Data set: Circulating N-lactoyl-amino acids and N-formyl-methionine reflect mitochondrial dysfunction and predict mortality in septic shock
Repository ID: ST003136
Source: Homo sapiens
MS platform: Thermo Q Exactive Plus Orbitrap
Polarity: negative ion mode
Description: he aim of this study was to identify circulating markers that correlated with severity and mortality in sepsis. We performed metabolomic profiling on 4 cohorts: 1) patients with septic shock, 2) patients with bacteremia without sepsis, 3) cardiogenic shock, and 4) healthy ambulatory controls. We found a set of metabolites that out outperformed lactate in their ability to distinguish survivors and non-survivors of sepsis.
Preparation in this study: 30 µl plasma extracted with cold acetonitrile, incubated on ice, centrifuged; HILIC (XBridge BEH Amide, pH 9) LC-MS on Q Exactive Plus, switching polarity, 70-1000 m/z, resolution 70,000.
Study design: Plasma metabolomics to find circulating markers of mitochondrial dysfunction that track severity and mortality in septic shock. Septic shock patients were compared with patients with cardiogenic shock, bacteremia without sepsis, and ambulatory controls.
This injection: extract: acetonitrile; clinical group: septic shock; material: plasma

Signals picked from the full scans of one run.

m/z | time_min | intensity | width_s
303.018 | 4.31 | 1.3e5 | 6
279.039 | 4.31 | 9.5e4 | 6
414.074 | 4.31 | 7.8e4 | 8
231.068 | 4.31 | 7.3e4 | 10
183.041 | 4.31 | 6.9e4 | 6
118.918 | 4.31 | 6.4e4 | 19
778.235 | 4.31 | 5.9e4 | 5
594.123 | 4.31 | 5.3e4 | 5
343.176 | 4.31 | 4.2e4 | 6
574.092 | 4.33 | 4.4e5 | 7
227.129 | 4.33 | 3.9e5 | 10
257.140 | 4.33 | 3.1e5 | 7
348.103 | 4.33 | 2.2e5 | 8
580.112 | 4.33 | 2.1e5 | 8
251.114 | 4.33 | 1.8e5 | 6
200.104 | 4.33 | 1.1e5 | 10
781.813 | 4.33 | 1.1e5 | 7
244.060 | 4.33 | 8.6e4 | 6
265.044 | 4.33 | 8.2e4 | 6
131.046 | 4.33 | 5.4e4 | 6
632.051 | 4.33 | 5.4e4 | 8
783.809 | 4.33 | 4.6e4 | 6
272.127 | 4.33 | 3.6e4 | 5
309.669 | 4.35 | 7.3e5 | 6
147.066 | 4.35 | 6.1e5 | 4
527.213 | 4.35 | 2.0e5 | 7
427.085 | 4.35 | 1.9e5 | 7
381.077 | 4.35 | 1.5e5 | 11
350.039 | 4.35 | 1.0e5 | 6
263.095 | 4.35 | 9.3e4 | 10
122.025 | 4.35 | 8.8e4 | 6
384.080 | 4.35 | 8.8e4 | 6
294.113 | 4.35 | 8.7e4 | 8
270.125 | 4.35 | 6.6e4 | 8
255.160 | 4.35 | 6.1e4 | 8
289.166 | 4.35 | 4.5e4 | 5
135.971 | 4.35 | 3.4e4 | 41
140.010 | 4.37 | 4.1e5 | 8
240.975 | 4.37 | 2.9e5 | 8
139.026 | 4.37 | 2.0e5 | 10
322.077 | 4.37 | 1.7e5 | 6
184.013 | 4.37 | 1.6e5 | 8
316.121 | 4.37 | 1.5e5 | 5
96.021 | 4.37 | 1.5e5 | 8
97.005 | 4.37 | 1.5e5 | 10
281.099 | 4.37 | 1.3e5 | 6
620.344 | 4.37 | 1.3e5 | 8
348.086 | 4.37 | 1.1e5 | 6
165.077 | 4.37 | 1.0e5 | 7
170.082 | 4.37 | 9.4e4 | 7
298.933 | 4.37 | 9.2e4 | 8
92.026 | 4.37 | 8.3e4 | 48
663.359 | 4.37 | 7.5e4 | 6
302.065 | 4.37 | 6.6e4 | 6
370.068 | 4.37 | 6.5e4 | 6
389.021 | 4.37 | 6.2e4 | 6
300.930 | 4.37 | 5.5e4 | 8
84.029 | 4.37 | 4.8e4 | 43
308.661 | 4.39 | 5.0e5 | 6
613.360 | 4.39 | 4.8e5 | 7
217.053 | 4.39 | 3.9e5 | 11
331.177 | 4.39 | 2.0e5 | 7
207.088 | 4.39 | 8.1e4 | 6
220.063 | 4.39 | 7.1e4 | 10
427.198 | 4.39 | 7.0e4 | 7
232.119 | 4.39 | 5.9e4 | 5
157.062 | 4.39 | 4.3e4 | 37
244.094 | 4.41 | 8.2e5 | 6
225.113 | 4.41 | 6.3e5 | 7
165.005 | 4.41 | 4.3e5 | 10
154.062 | 4.41 | 4.0e5 | 7
280.071 | 4.41 | 3.5e5 | 6
216.088 | 4.41 | 3.5e5 | 5
376.200 | 4.41 | 2.2e5 | 6
199.038 | 4.41 | 2.2e5 | 6
245.084 | 4.41 | 2.1e5 | 6
201.027 | 4.41 | 1.3e5 | 7
618.329 | 4.41 | 1.3e5 | 6
282.068 | 4.41 | 1.2e5 | 6
115.015 | 4.41 | 1.1e5 | 8
201.054 | 4.41 | 1.0e5 | 4
188.057 | 4.41 | 9.3e4 | 5
242.972 | 4.41 | 7.5e4 | 10
203.051 | 4.41 | 6.1e4 | 10
171.103 | 4.41 | 5.7e4 | 48
415.198 | 4.41 | 5.5e4 | 8
181.124 | 4.41 | 5.2e4 | 6
276.091 | 4.41 | 3.1e4 | 10
330.169 | 4.43 | 5.3e5 | 7
208.935 | 4.43 | 3.7e5 | 6
233.026 | 4.43 | 3.3e5 | 6
194.906 | 4.43 | 2.6e5 | 7
661.345 | 4.43 | 2.1e5 | 6
195.064 | 4.43 | 1.5e5 | 5
210.932 | 4.43 | 1.5e5 | 6
131.084 | 4.43 | 1.4e5 | 6
100.946 | 4.43 | 1.1e5 | 20
250.981 | 4.43 | 9.1e4 | 6
217.120 | 4.43 | 8.7e4 | 5
261.029 | 4.43 | 8.2e4 | 5
171.139 | 4.43 | 7.9e4 | 49
176.994 | 4.43 | 7.8e4 | 11
429.177 | 4.43 | 7.1e4 | 10
155.108 | 4.43 | 5.6e4 | 6
417.213 | 4.43 | 5.4e4 | 14
315.181 | 4.43 | 4.7e4 | 10
142.910 | 4.43 | 3.7e4 | 7
197.808 | 4.45 | 5.0e5 | 6
195.811 | 4.45 | 4.2e5 | 7
199.805 | 4.45 | 2.6e5 | 8
174.077 | 4.45 | 2.2e5 | 6
212.091 | 4.45 | 2.2e5 | 7
221.012 | 4.45 | 2.0e5 | 4
637.345 | 4.45 | 1.9e5 | 6
119.947 | 4.45 | 1.5e5 | 11
128.072 | 4.45 | 1.4e5 | 8
249.113 | 4.45 | 1.2e5 | 6
235.023 | 4.45 | 1.2e5 | 5
309.086 | 4.45 | 1.1e5 | 7
172.958 | 4.45 | 7.0e4 | 44
243.018 | 4.45 | 6.5e4 | 6
311.083 | 4.45 | 6.1e4 | 7
167.932 | 4.45 | 6.1e4 | 6
277.083 | 4.45 | 5.5e4 | 8
205.124 | 4.45 | 5.4e4 | 5
121.944 | 4.45 | 4.8e4 | 10
179.108 | 4.45 | 3.6e4 | 5
346.089 | 4.47 | 6.8e5 | 7
318.169 | 4.47 | 5.2e5 | 7
181.037 | 4.47 | 4.8e5 | 5
223.098 | 4.47 | 2.9e5 | 7
172.062 | 4.47 | 1.7e5 | 5
146.082 | 4.47 | 1.5e5 | 7
601.335 | 4.47 | 1.4e5 | 5
336.061 | 4.47 | 1.3e5 | 6
219.078 | 4.47 | 9.1e4 | 7
170.083 | 4.47 | 8.7e4 | 6
146.966 | 4.47 | 7.3e4 | 8
300.084 | 4.47 | 6.5e4 | 5
393.131 | 4.47 | 5.8e4 | 10
659.327 | 4.47 | 4.6e4 | 6
230.078 | 4.47 | 4.4e4 | 13
593.297 | 4.47 | 4.0e4 | 12
152.996 | 4.49 | 2.3e5 | 6
300.164 | 4.49 | 1.9e5 | 6
304.044 | 4.49 | 1.4e5 | 8
218.020 | 4.49 | 1.3e5 | 6
231.099 | 4.49 | 1.1e5 | 7
329.161 | 4.49 | 9.3e4 | 6
220.083 | 4.49 | 8.5e4 | 12
74.962 | 4.49 | 8.0e4 | 22
260.078 | 4.49 | 7.0e4 | 8
250.987 | 4.49 | 6.8e4 | 5
329.093 | 4.49 | 5.9e4 | 11
156.965 | 4.49 | 4.6e4 | 16
117.929 | 4.49 | 4.2e4 | 19
184.098 | 4.49 | 4.1e4 | 5
220.017 | 4.49 | 4.0e4 | 5
213.088 | 4.49 | 3.6e4 | 6
103.076 | 4.49 | 3.0e4 | 10
283.079 | 4.51 | 4.2e5 | 7
116.973 | 4.51 | 3.8e5 | 10
248.083 | 4.51 | 3.2e5 | 6
133.051 | 4.51 | 3.1e5 | 10
252.089 | 4.51 | 1.9e5 | 6
118.970 | 4.51 | 1.2e5 | 11
381.152 | 4.51 | 9.8e4 | 6
181.010 | 4.51 | 8.7e4 | 14
122.025 | 4.51 | 7.9e4 | 7
251.093 | 4.51 | 4.9e4 | 5
379.141 | 4.51 | 4.2e4 | 10
141.023 | 4.51 | 3.9e4 | 13
76.959 | 4.51 | 3.4e4 | 18
492.163 | 4.51 | 3.2e4 | 23
94.005 | 4.51 | 3.2e4 | 40
137.036 | 4.53 | 7.3e5 | 7
310.120 | 4.53 | 5.1e5 | 6
260.024 | 4.53 | 3.0e5 | 10
211.083 | 4.53 | 2.8e5 | 6
102.056 | 4.53 | 2.7e5 | 6
93.046 | 4.53 | 2.0e5 | 6
100.077 | 4.53 | 1.7e5 | 5
204.088 | 4.53 | 1.6e5 | 6
236.640 | 4.53 | 1.3e5 | 7
126.056 | 4.53 | 1.2e5 | 7
556.149 | 4.53 | 1.1e5 | 7
111.009 | 4.53 | 1.1e5 | 8
282.006 | 4.53 | 1.1e5 | 5
474.286 | 4.53 | 1.1e5 | 7
273.146 | 4.53 | 1.0e5 | 7
309.100 | 4.53 | 9.3e4 | 8
180.044 | 4.53 | 8.8e4 | 5
153.019 | 4.53 | 8.6e4 | 5
380.137 | 4.53 | 8.4e4 | 5
199.059 | 4.53 | 7.4e4 | 18
335.079 | 4.53 | 5.7e4 | 5
198.090 | 4.53 | 4.6e4 | 5
177.058 | 4.53 | 4.0e4 | 8
287.054 | 4.53 | 3.8e4 | 8
246.981 | 4.53 | 3.1e4 | 6
